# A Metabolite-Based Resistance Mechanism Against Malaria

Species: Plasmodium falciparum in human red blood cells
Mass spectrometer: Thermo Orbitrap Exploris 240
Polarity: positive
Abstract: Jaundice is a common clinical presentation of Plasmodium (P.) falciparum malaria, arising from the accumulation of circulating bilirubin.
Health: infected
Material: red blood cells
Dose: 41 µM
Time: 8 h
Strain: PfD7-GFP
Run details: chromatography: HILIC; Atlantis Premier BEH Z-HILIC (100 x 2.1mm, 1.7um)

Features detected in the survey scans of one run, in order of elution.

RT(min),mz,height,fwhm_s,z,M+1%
15.83,898.1138,1.9e5,6,-,-
15.83,857.8692,1.8e5,23,-,-
15.83,846.0619,1.8e5,6,-,-
15.83,839.6662,1.7e5,23,-,-
15.83,889.5273,1.5e5,8,-,-
15.83,838.6637,1.4e5,25,3,112
15.83,651.1147,1.3e5,14,-,-
15.83,756.5002,1.2e5,19,-,-
15.83,651.1054,1.2e5,16,-,-
15.83,175.1187,1.1e5,11,-,-
15.83,793.3136,9.6e4,9,-,-
15.83,104.0704,9.1e4,23,-,-
15.83,93.4698,8.2e4,65,-,-
15.85,857.1678,5.2e5,7,-,-
15.85,759.5519,4.8e5,21,-,-
15.85,799.6336,4.5e5,6,-,-
15.85,893.0579,4.2e5,19,-,-
15.85,857.7692,3.5e5,16,-,-
15.85,721.3353,2.9e5,13,-,-
15.85,840.5555,2.9e5,8,-,-
15.85,723.4783,2.6e5,7,-,-
15.85,670.0760,2.5e5,16,1,39
15.85,802.3134,2.3e5,18,-,-
15.85,885.7423,2.1e5,7,2,60
15.85,794.7361,2.0e5,19,-,-
15.85,850.3916,1.6e5,16,-,-
15.85,780.0639,1.4e5,4,-,-
15.85,756.6003,1.3e5,11,-,-
15.85,798.7373,1.1e5,6,-,-
15.85,637.1348,7.0e4,7,-,-
15.86,759.2015,3.2e5,18,-,-
15.86,844.6644,2.3e5,5,-,-
15.86,844.4964,2.2e5,13,-,-
15.86,794.7888,2.2e5,11,1,61
15.86,636.1440,2.1e5,16,-,-
15.86,797.9473,2.1e5,17,1,78
15.86,838.0529,1.6e5,27,-,-
15.86,838.2201,1.5e5,14,2,143
15.86,887.2324,1.5e5,22,-,-
15.86,894.4683,1.4e5,8,-,-
15.86,886.4089,1.2e5,10,-,-
15.86,754.9506,1.0e5,12,-,-
15.86,93.4945,9.5e4,17,-,-
15.88,757.5516,4.4e5,18,-,-
15.88,759.6020,4.1e5,35,-,-
15.88,844.5523,3.4e5,10,-,-
15.88,889.8815,3.2e5,4,-,-
15.88,721.2873,3.2e5,9,-,-
15.88,843.1646,2.0e5,18,-,-
15.88,888.7622,1.4e5,8,-,-
15.88,805.7925,1.2e5,17,-,-
15.88,850.5578,1.2e5,15,-,-
15.88,793.9453,9.0e4,8,-,-
15.88,894.8819,7.5e4,6,-,-
15.89,893.2939,4.7e5,24,-,-
15.89,796.7899,4.0e5,9,-,-
15.89,796.0523,3.5e5,6,-,-
15.89,888.1162,1.7e5,7,-,-
15.89,892.5283,1.7e5,6,-,-
15.89,888.2326,1.6e5,10,-,-
15.89,892.1755,1.5e5,18,-,-
15.89,886.8806,1.2e5,6,-,-
15.89,801.5261,1.2e5,10,-,-
15.89,657.1225,8.5e4,12,-,-
15.91,844.1088,2.3e5,8,-,-
15.91,885.6323,2.2e5,12,-,-
15.91,843.1094,2.1e5,17,-,-
15.91,849.3872,8.0e4,8,-,-
15.92,842.4440,2.6e5,9,-,-
15.92,843.3320,2.4e5,21,-,-
15.92,844.0556,2.0e5,19,-,-
15.92,845.9982,1.9e5,6,-,-
15.92,891.7629,1.5e5,10,-,-
15.92,839.4972,1.5e5,7,-,-
15.92,837.3307,1.1e5,11,-,-
15.92,240.1802,9.4e4,44,-,-
15.94,842.1666,2.6e5,19,-,-
15.94,889.9990,2.1e5,18,-,-
15.94,891.9403,2.1e5,28,-,-
15.94,896.5856,1.6e5,18,-,-
15.94,888.1745,1.6e5,7,1,80
15.94,893.8196,1.5e5,30,-,-
15.94,839.7770,1.2e5,6,-,-
15.94,882.4644,1.1e5,23,-,-
15.94,758.7498,8.8e4,13,-,-
15.95,757.6512,2.0e5,17,-,-
15.95,756.5504,1.7e5,7,-,-
15.95,794.2090,1.7e5,8,-,-
15.95,721.5259,1.4e5,16,-,-
15.95,896.6435,1.3e5,18,-,-
15.95,754.3973,1.0e5,6,-,-
15.95,793.8966,7.8e4,8,-,-
15.97,757.0004,2.2e5,13,-,-
15.97,838.1088,1.9e5,9,1,82
15.97,797.8420,1.6e5,7,-,-
15.97,797.7902,1.5e5,15,-,-
15.97,893.7613,1.3e5,18,-,-
15.97,794.0511,1.2e5,6,-,-
15.97,848.6634,1.1e5,7,-,-
15.98,844.2750,2.2e5,17,-,-
